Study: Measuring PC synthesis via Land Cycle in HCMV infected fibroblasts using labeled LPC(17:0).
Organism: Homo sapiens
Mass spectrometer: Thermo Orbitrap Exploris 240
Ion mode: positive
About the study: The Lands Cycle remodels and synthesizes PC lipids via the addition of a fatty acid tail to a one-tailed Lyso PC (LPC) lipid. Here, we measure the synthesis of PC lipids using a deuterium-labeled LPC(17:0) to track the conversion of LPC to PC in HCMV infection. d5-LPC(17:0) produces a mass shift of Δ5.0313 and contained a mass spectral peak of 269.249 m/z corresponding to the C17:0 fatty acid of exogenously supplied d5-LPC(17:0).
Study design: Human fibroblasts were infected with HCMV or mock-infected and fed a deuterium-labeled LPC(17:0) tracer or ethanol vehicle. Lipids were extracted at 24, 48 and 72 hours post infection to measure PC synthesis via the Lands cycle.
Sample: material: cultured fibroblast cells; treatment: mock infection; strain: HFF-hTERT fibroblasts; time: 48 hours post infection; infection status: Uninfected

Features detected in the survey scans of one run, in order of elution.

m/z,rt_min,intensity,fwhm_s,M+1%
995.331,10.15,9.0e4,4,85
687.569,10.15,5.5e4,6,55
810.755,10.16,5.9e5,6,54
383.331,10.16,1.0e5,5,31
632.538,10.18,5.2e4,4,-
1128.315,10.19,3.5e5,4,-
1129.316,10.20,4.1e5,4,96
736.645,10.20,5.3e4,6,-
1431.006,10.21,7.1e4,8,93
1446.946,10.21,5.6e4,8,-
1423.962,10.26,9.0e4,11,107
1419.006,10.27,2.1e5,8,83
1445.944,10.27,6.4e4,8,-
703.621,10.34,8.4e4,5,51
731.616,10.35,3.9e5,5,47
698.666,10.35,1.1e5,5,41
537.488,10.35,6.3e4,5,-
753.673,10.35,5.5e4,4,-
663.630,10.36,8.1e4,5,49
796.739,10.37,3.0e5,6,55
768.708,10.37,1.9e5,6,52
1445.021,10.37,1.3e5,9,72
782.759,10.37,9.3e4,4,71
918.812,10.37,6.5e4,11,59
1449.976,10.37,6.0e4,10,101
752.750,10.37,5.7e4,5,58
708.723,10.37,5.5e4,6,-
712.645,10.38,1.9e5,8,54
890.840,10.43,7.0e4,5,71
1459.959,10.43,5.7e4,10,-
1437.978,10.45,1.0e5,10,113
501.501,10.46,1.1e5,4,43
496.545,10.46,6.0e4,4,-
1068.349,10.46,5.8e4,4,98
1433.022,10.47,2.1e5,11,113
479.519,10.47,1.6e5,4,49
1460.963,10.47,6.2e4,11,-
1417.000,10.47,6.0e4,9,-
1202.334,10.48,3.5e5,4,115
822.755,10.50,7.6e4,6,62
